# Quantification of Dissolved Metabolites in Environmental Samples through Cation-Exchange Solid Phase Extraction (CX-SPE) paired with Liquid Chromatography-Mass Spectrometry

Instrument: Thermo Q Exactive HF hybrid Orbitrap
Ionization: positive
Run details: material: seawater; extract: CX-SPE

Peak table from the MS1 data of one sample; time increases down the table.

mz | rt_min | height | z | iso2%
354.337 | 10.09 | 5.1e4 | - | -
146.118 | 10.09 | 4.6e4 | - | -
352.047 | 10.09 | 3.4e4 | - | -
722.510 | 10.09 | 2.5e4 | - | -
353.207 | 10.09 | 2.4e4 | - | -
487.079 | 10.09 | 2.3e4 | - | -
209.154 | 10.09 | 2.0e4 | - | -
561.209 | 10.09 | 1.7e4 | - | -
77.039 | 10.09 | 1.7e4 | - | -
300.885 | 10.09 | 1.6e4 | - | -
229.072 | 10.09 | 1.5e4 | - | -
133.063 | 10.11 | 2.7e4 | - | -
128.057 | 10.11 | 2.2e4 | - | -
86.097 | 10.11 | 1.5e4 | - | -
151.033 | 10.11 | 1.4e4 | - | -
120.066 | 10.12 | 7.9e4 | - | -
256.059 | 10.12 | 7.4e4 | - | -
127.050 | 10.12 | 2.0e4 | - | -
229.199 | 10.12 | 1.8e4 | - | -
101.108 | 10.12 | 1.8e4 | - | -
250.178 | 10.12 | 1.7e4 | - | -
319.055 | 10.12 | 1.7e4 | - | -
131.163 | 10.12 | 1.6e4 | - | -
226.108 | 10.12 | 1.4e4 | - | -
245.150 | 10.12 | 1.3e4 | - | -
106.053 | 10.14 | 4.3e4 | - | -
475.705 | 10.14 | 3.1e4 | - | -
103.956 | 10.14 | 2.2e4 | - | -
397.974 | 10.14 | 1.9e4 | - | -
136.022 | 10.15 | 5.6e4 | - | -
340.619 | 10.15 | 2.2e4 | - | -
210.113 | 10.15 | 1.9e4 | - | -
227.227 | 10.15 | 1.5e4 | - | -
415.132 | 10.15 | 1.5e4 | - | -
316.015 | 10.15 | 1.5e4 | - | -
153.066 | 10.15 | 1.5e4 | - | -
137.107 | 10.17 | 1.7e4 | - | -
243.150 | 10.17 | 1.6e4 | - | -
304.176 | 10.17 | 1.4e4 | - | -
536.165 | 10.17 | 1.3e4 | - | -
385.099 | 10.19 | 5.2e4 | - | -
236.149 | 10.19 | 4.5e4 | - | -
239.026 | 10.19 | 2.5e4 | - | -
596.186 | 10.19 | 1.9e4 | - | -
61.042 | 10.19 | 1.9e4 | - | -
148.112 | 10.19 | 1.6e4 | - | -
106.053 | 10.22 | 4.3e4 | - | -
129.041 | 10.22 | 3.0e4 | - | -
157.170 | 10.22 | 2.6e4 | - | -
574.205 | 10.22 | 1.5e4 | - | -
352.260 | 10.22 | 1.4e4 | - | -
152.029 | 10.23 | 6.6e4 | - | -
164.092 | 10.23 | 3.9e4 | - | -
140.118 | 10.25 | 8.2e4 | - | -
114.067 | 10.25 | 7.8e4 | - | -
139.098 | 10.25 | 7.7e4 | - | -
130.061 | 10.25 | 3.5e4 | - | -
132.077 | 10.25 | 3.0e4 | - | -
141.066 | 10.25 | 2.9e4 | - | -
159.113 | 10.25 | 2.5e4 | - | -
180.113 | 10.25 | 2.3e4 | - | -
121.076 | 10.25 | 2.0e4 | - | -
233.112 | 10.25 | 1.9e4 | - | -
100.040 | 10.25 | 1.8e4 | - | -
180.109 | 10.25 | 1.6e4 | - | -
166.086 | 10.25 | 1.6e4 | - | -
96.058 | 10.25 | 1.6e4 | - | -
138.103 | 10.26 | 8.8e4 | - | -
137.082 | 10.26 | 8.7e4 | - | -
142.098 | 10.26 | 8.4e4 | - | -
169.109 | 10.26 | 8.0e4 | - | -
150.103 | 10.26 | 7.6e4 | - | -
151.098 | 10.26 | 7.5e4 | - | -
117.103 | 10.26 | 7.4e4 | - | -
131.082 | 10.26 | 7.4e4 | - | -
145.097 | 10.26 | 7.0e4 | - | -
100.051 | 10.26 | 6.7e4 | - | -
168.113 | 10.26 | 6.5e4 | - | -
163.098 | 10.26 | 5.9e4 | - | -
152.118 | 10.26 | 5.5e4 | - | -
167.093 | 10.26 | 5.4e4 | - | -
149.082 | 10.26 | 5.3e4 | - | -
152.082 | 10.26 | 5.1e4 | - | -
138.066 | 10.26 | 5.0e4 | - | -
139.087 | 10.26 | 4.8e4 | - | -
141.102 | 10.26 | 4.5e4 | - | -
170.129 | 10.26 | 3.7e4 | - | -
197.104 | 10.26 | 3.5e4 | - | -
153.077 | 10.26 | 3.5e4 | - | -
178.109 | 10.26 | 3.5e4 | - | -
381.110 | 10.26 | 3.2e4 | - | -
177.114 | 10.26 | 3.2e4 | - | -
175.098 | 10.26 | 3.1e4 | - | -
207.124 | 10.26 | 2.9e4 | - | -
134.071 | 10.26 | 2.5e4 | - | -
206.104 | 10.26 | 2.4e4 | - | -
335.158 | 10.26 | 2.3e4 | - | -
162.103 | 10.26 | 2.3e4 | - | -
148.097 | 10.26 | 2.2e4 | - | -
202.108 | 10.26 | 2.2e4 | - | -
153.102 | 10.26 | 2.2e4 | - | -
137.071 | 10.26 | 2.1e4 | - | -
155.082 | 10.26 | 2.1e4 | - | -
169.097 | 10.26 | 1.7e4 | - | -
67.030 | 10.26 | 1.7e4 | - | -
138.055 | 10.26 | 1.5e4 | - | -
133.063 | 10.28 | 1.9e4 | - | -
245.113 | 10.28 | 1.4e4 | - | -
134.081 | 10.30 | 2.6e4 | - | -
181.097 | 10.30 | 1.7e4 | - | -
576.193 | 10.30 | 1.5e4 | - | -
353.043 | 10.31 | 2.4e4 | - | -
141.955 | 10.31 | 2.2e4 | - | -
249.124 | 10.31 | 2.0e4 | - | -
217.107 | 10.31 | 2.0e4 | - | -
227.223 | 10.31 | 1.9e4 | - | -
247.166 | 10.31 | 1.8e4 | - | -
525.105 | 10.31 | 1.7e4 | - | -
200.103 | 10.31 | 1.7e4 | - | -
194.129 | 10.31 | 1.5e4 | - | -
136.076 | 10.31 | 1.4e4 | - | -
266.173 | 10.33 | 2.1e4 | - | -
445.667 | 10.33 | 1.8e4 | - | -
129.139 | 10.33 | 1.7e4 | - | -
156.991 | 10.33 | 1.6e4 | - | -
401.248 | 10.34 | 1.5e4 | - | -
371.092 | 10.36 | 1.6e4 | - | -
133.063 | 10.37 | 2.1e4 | - | -
131.126 | 10.37 | 1.8e4 | - | -
89.108 | 10.37 | 1.7e4 | - | -
109.102 | 10.37 | 1.5e4 | - | -
250.178 | 10.37 | 1.4e4 | - | -
490.711 | 10.39 | 2.1e4 | - | -
131.163 | 10.39 | 2.0e4 | - | -
157.134 | 10.39 | 1.5e4 | - | -
61.042 | 10.41 | 1.4e4 | - | -
193.053 | 10.42 | 2.2e4 | - | -
160.108 | 10.44 | 2.7e4 | - | -
158.097 | 10.44 | 1.5e4 | - | -
112.062 | 10.45 | 6.7e4 | - | -
120.056 | 10.45 | 5.3e4 | - | -
139.098 | 10.45 | 4.7e4 | - | -
182.129 | 10.45 | 2.3e4 | - | -
97.051 | 10.45 | 2.3e4 | - | -
185.140 | 10.45 | 2.1e4 | - | -
98.097 | 10.45 | 2.1e4 | - | -
135.055 | 10.45 | 2.0e4 | - | -
85.051 | 10.45 | 2.0e4 | - | -
175.108 | 10.45 | 1.9e4 | - | -
159.113 | 10.45 | 1.9e4 | - | -
245.113 | 10.45 | 1.9e4 | - | -
215.103 | 10.45 | 1.8e4 | - | -
152.071 | 10.45 | 1.8e4 | - | -
86.097 | 10.45 | 1.8e4 | - | -
204.124 | 10.45 | 1.7e4 | - | -
176.139 | 10.45 | 1.7e4 | - | -
380.173 | 10.45 | 1.6e4 | - | -
84.081 | 10.47 | 1.9e4 | - | -
227.226 | 10.47 | 1.7e4 | - | -
77.039 | 10.47 | 1.5e4 | - | -
97.065 | 10.47 | 1.5e4 | - | -
428.276 | 10.47 | 1.4e4 | - | -
189.087 | 10.49 | 2.1e4 | - | -
103.095 | 10.49 | 2.0e4 | - | -
233.112 | 10.49 | 1.9e4 | - | -
120.081 | 10.49 | 1.9e4 | - | -
137.071 | 10.49 | 1.8e4 | - | -
335.158 | 10.49 | 1.7e4 | - | -
561.082 | 10.49 | 1.5e4 | - | -
170.096 | 10.49 | 1.4e4 | - | -
135.067 | 10.49 | 1.4e4 | - | -
475.143 | 10.50 | 2.7e4 | - | -
144.081 | 10.50 | 2.3e4 | - | -
205.068 | 10.50 | 2.1e4 | - | -
131.126 | 10.50 | 1.9e4 | - | -
84.058 | 10.50 | 1.7e4 | - | -
353.207 | 10.50 | 1.6e4 | - | -
226.108 | 10.50 | 1.5e4 | - | -
136.022 | 10.52 | 5.7e4 | - | -
370.963 | 10.52 | 2.5e4 | - | -
210.113 | 10.52 | 1.6e4 | - | -
416.373 | 10.52 | 1.6e4 | - | -
229.199 | 10.52 | 1.3e4 | - | -
252.138 | 10.52 | 1.3e4 | - | -
314.018 | 10.54 | 4.2e4 | - | -
198.149 | 10.54 | 2.0e4 | - | -
249.124 | 10.54 | 1.9e4 | - | -
368.601 | 10.54 | 1.9e4 | - | -
202.180 | 10.54 | 1.7e4 | - | -
162.076 | 10.54 | 1.4e4 | - | -
374.029 | 10.54 | 1.4e4 | - | -
108.045 | 10.55 | 2.0e4 | - | -
173.129 | 10.55 | 1.8e4 | - | -
186.222 | 10.55 | 1.4e4 | - | -
106.066 | 10.57 | 2.1e4 | - | -
179.056 | 10.57 | 1.7e4 | - | -
244.118 | 10.57 | 1.5e4 | - | -
138.055 | 10.57 | 1.3e4 | - | -
150.091 | 10.58 | 1.6e4 | - | -
147.055 | 10.58 | 1.6e4 | - | -
